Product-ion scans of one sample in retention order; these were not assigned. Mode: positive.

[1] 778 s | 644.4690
|| m/z || norm. int. [%] ||
|| 69.068 || 31 ||
|| 133.089 || 38 ||
|| 133.096 || 50 ||
|| 163.114 || 33 ||
|| 177.114 || 54 ||
|| 186.097 || 51 ||
|| 239.170 || 33 ||
|| 420.382 || 38 ||
|| 457.340 || 100 ||
|| 525.309 || 42 ||
|| 559.159 || 49 ||
|| 601.437 || 38 ||
|| 604.402 || 79 ||
|| 644.462 || 45 ||

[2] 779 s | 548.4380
|| m/z || norm. int. [%] ||
|| 125.126 || 53 ||
|| 164.074 || 60 ||
|| 195.015 || 60 ||
|| 203.086 || 47 ||
|| 237.142 || 62 ||
|| 237.218 || 76 ||
|| 239.191 || 100 ||
|| 423.217 || 38 ||
|| 423.234 || 56 ||
|| 424.241 || 56 ||
|| 436.195 || 55 ||
|| 455.123 || 42 ||
|| 531.260 || 55 ||
|| 548.430 || 80 ||

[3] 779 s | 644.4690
|| m/z || norm. int. [%] ||
|| 81.031 || 27 ||
|| 95.085 || 22 ||
|| 223.088 || 20 ||
|| 241.119 || 50 ||
|| 284.187 || 38 ||
|| 337.194 || 28 ||
|| 368.312 || 20 ||
|| 385.109 || 23 ||
|| 480.333 || 24 ||
|| 515.474 || 23 ||
|| 538.217 || 33 ||
|| 543.256 || 21 ||
|| 555.392 || 20 ||
|| 644.473 || 100 ||

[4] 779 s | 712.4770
|| m/z || norm. int. [%] ||
|| 120.967 || 11 ||
|| 164.009 || 100 ||
|| 240.080 || 8 ||
|| 253.251 || 10 ||
|| 476.577 || 15 ||
|| 549.511 || 18 ||
|| 571.472 || 15 ||
|| 572.474 || 33 ||
|| 589.991 || 19 ||
|| 669.452 || 36 ||
|| 669.467 || 15 ||
|| 670.441 || 14 ||
|| 697.343 || 9 ||
|| 712.470 || 34 ||

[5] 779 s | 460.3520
|| m/z || norm. int. [%] ||
|| 95.086 || 48 ||
|| 119.089 || 40 ||
|| 123.045 || 39 ||
|| 161.101 || 61 ||
|| 195.096 || 37 ||
|| 207.065 || 44 ||
|| 275.118 || 77 ||
|| 328.226 || 39 ||
|| 332.225 || 37 ||
|| 340.223 || 42 ||
|| 349.205 || 40 ||
|| 419.332 || 44 ||
|| 420.303 || 76 ||
|| 460.352 || 100 ||

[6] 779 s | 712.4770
|| m/z || norm. int. [%] ||
|| 120.964 || 19 ||
|| 120.972 || 21 ||
|| 164.007 || 52 ||
|| 177.115 || 15 ||
|| 415.294 || 21 ||
|| 508.102 || 10 ||
|| 550.489 || 24 ||
|| 571.461 || 25 ||
|| 571.480 || 47 ||
|| 589.487 || 9 ||
|| 611.371 || 10 ||
|| 669.443 || 16 ||
|| 670.462 || 11 ||
|| 712.483 || 100 ||

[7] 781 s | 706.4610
|| m/z || norm. int. [%] ||
|| 136.090 || 13 ||
|| 194.119 || 11 ||
|| 207.160 || 8 ||
|| 333.277 || 10 ||
|| 388.182 || 12 ||
|| 392.313 || 7 ||
|| 536.310 || 11 ||
|| 565.523 || 18 ||
|| 573.545 || 7 ||
|| 593.466 || 7 ||
|| 658.344 || 8 ||
|| 661.403 || 19 ||
|| 699.468 || 7 ||
|| 706.462 || 100 ||

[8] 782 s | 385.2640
|| m/z || norm. int. [%] ||
|| 103.049 || 35 ||
|| 116.019 || 35 ||
|| 116.055 || 86 ||
|| 137.057 || 39 ||
|| 139.109 || 49 ||
|| 151.079 || 35 ||
|| 155.085 || 32 ||
|| 251.133 || 37 ||
|| 273.124 || 100 ||
|| 280.113 || 35 ||
|| 300.167 || 37 ||
|| 336.276 || 33 ||
|| 350.140 || 39 ||
|| 367.282 || 44 ||

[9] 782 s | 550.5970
|| m/z || norm. int. [%] ||
|| 57.073 || 45 ||
|| 94.076 || 32 ||
|| 95.086 || 100 ||
|| 117.093 || 44 ||
|| 119.085 || 58 ||
|| 121.103 || 29 ||
|| 211.190 || 36 ||
|| 283.193 || 32 ||
|| 316.120 || 49 ||
|| 324.336 || 57 ||
|| 355.174 || 31 ||
|| 382.215 || 32 ||
|| 431.160 || 34 ||
|| 534.373 || 38 ||

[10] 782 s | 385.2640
|| m/z || norm. int. [%] ||
|| 95.116 || 69 ||
|| 97.100 || 45 ||
|| 134.080 || 100 ||
|| 160.996 || 39 ||
|| 183.060 || 41 ||
|| 185.070 || 57 ||
|| 195.109 || 49 ||
|| 222.096 || 53 ||
|| 269.135 || 45 ||
|| 269.145 || 92 ||
|| 311.125 || 43 ||
|| 326.965 || 47 ||
|| 357.311 || 45 ||
|| 381.871 || 59 ||

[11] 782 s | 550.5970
|| m/z || norm. int. [%] ||
|| 58.076 || 79 ||
|| 68.053 || 47 ||
|| 97.103 || 92 ||
|| 123.143 || 43 ||
|| 144.991 || 100 ||
|| 151.079 || 57 ||
|| 151.146 || 47 ||
|| 212.167 || 59 ||
|| 281.297 || 42 ||
|| 296.272 || 70 ||
|| 367.184 || 49 ||
|| 423.220 || 57 ||
|| 435.349 || 57 ||
|| 511.302 || 43 ||

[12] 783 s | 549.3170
|| m/z || norm. int. [%] ||
|| 83.086 || 43 ||
|| 113.114 || 43 ||
|| 123.119 || 48 ||
|| 205.199 || 100 ||
|| 237.219 || 59 ||
|| 244.228 || 64 ||
|| 245.129 || 55 ||
|| 245.164 || 61 ||
|| 277.137 || 52 ||
|| 281.151 || 57 ||
|| 326.251 || 48 ||
|| 349.274 || 50 ||
|| 423.211 || 55 ||
|| 431.386 || 45 ||

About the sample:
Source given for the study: cover crops
Study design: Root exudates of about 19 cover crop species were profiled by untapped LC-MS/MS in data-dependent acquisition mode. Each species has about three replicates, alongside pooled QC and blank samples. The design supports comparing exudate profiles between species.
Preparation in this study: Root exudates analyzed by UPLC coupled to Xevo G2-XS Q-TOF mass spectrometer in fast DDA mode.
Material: root exudate
Project: CoverCrop RootExudates LCMS/MS DDA
Accession: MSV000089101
